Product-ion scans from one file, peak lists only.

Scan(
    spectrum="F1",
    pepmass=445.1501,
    peaks=[(395.150,100),(297.040,38),(351.087,30),(337.071,21),(340.092,20),(379.119,10),(339.090,8),(285.037,5),(325.075,4),(352.091,3),(365.104,3),(363.119,3),(309.039,2)]
)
